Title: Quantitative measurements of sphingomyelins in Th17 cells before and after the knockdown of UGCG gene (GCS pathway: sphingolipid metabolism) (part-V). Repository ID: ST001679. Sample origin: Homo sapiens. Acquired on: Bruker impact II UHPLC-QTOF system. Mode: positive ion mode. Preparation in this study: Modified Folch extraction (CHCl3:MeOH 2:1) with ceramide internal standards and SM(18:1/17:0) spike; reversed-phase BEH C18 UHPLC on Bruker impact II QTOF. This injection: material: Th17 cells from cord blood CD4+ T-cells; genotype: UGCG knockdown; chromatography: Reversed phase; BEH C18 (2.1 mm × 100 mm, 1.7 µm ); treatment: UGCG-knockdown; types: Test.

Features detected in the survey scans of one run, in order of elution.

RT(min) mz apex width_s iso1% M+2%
6.40 839.468 2.0e3 4 42 44
6.40 909.537 1.6e3 6 - -
6.40 898.471 1.4e3 4 - -
6.40 809.387 1.4e3 3 - -
6.40 849.274 1.3e3 5 - -
6.40 861.455 1.2e3 7 - -
6.40 828.350 1.1e3 2 - -
6.40 891.589 9.9e2 4 - -
6.40 839.415 9.6e2 3 - -
6.40 694.461 7.9e2 10 - -
6.40 787.663 7.9e2 14 - -
6.40 865.574 7.6e2 3 - -
6.41 786.536 4.1e3 4 46 -
6.41 714.500 3.8e3 4 48 20
6.41 799.401 2.8e3 5 53 70
6.41 913.571 1.9e3 6 65 -
6.41 839.246 1.6e3 4 - -
6.41 686.552 1.6e3 5 - -
6.41 662.589 1.3e3 4 - -
6.41 861.538 1.2e3 6 - -
6.41 552.502 1.1e3 6 - -
6.41 837.417 1.0e3 4 - -
6.41 825.454 1.0e3 3 - -
6.41 470.417 9.2e2 57 - -
6.41 906.535 8.5e2 3 - -
6.41 707.492 8.0e2 4 - -
6.41 742.396 7.5e2 6 - -
6.42 608.605 2.8e3 5 46 -
6.42 729.094 2.8e3 4 65 76
6.42 851.272 1.4e3 5 - -
6.42 879.737 1.1e3 3 - -
6.42 352.243 1.0e3 35 - -
6.42 581.440 9.5e2 6 - -
6.42 736.484 9.1e2 3 - -
6.42 495.232 8.5e2 40 - -
6.42 289.254 8.3e2 18 - -
6.42 865.645 8.2e2 7 - -
6.43 595.409 3.9e3 5 44 -
6.43 937.739 2.0e3 4 65 -
6.43 576.407 8.2e2 33 - -
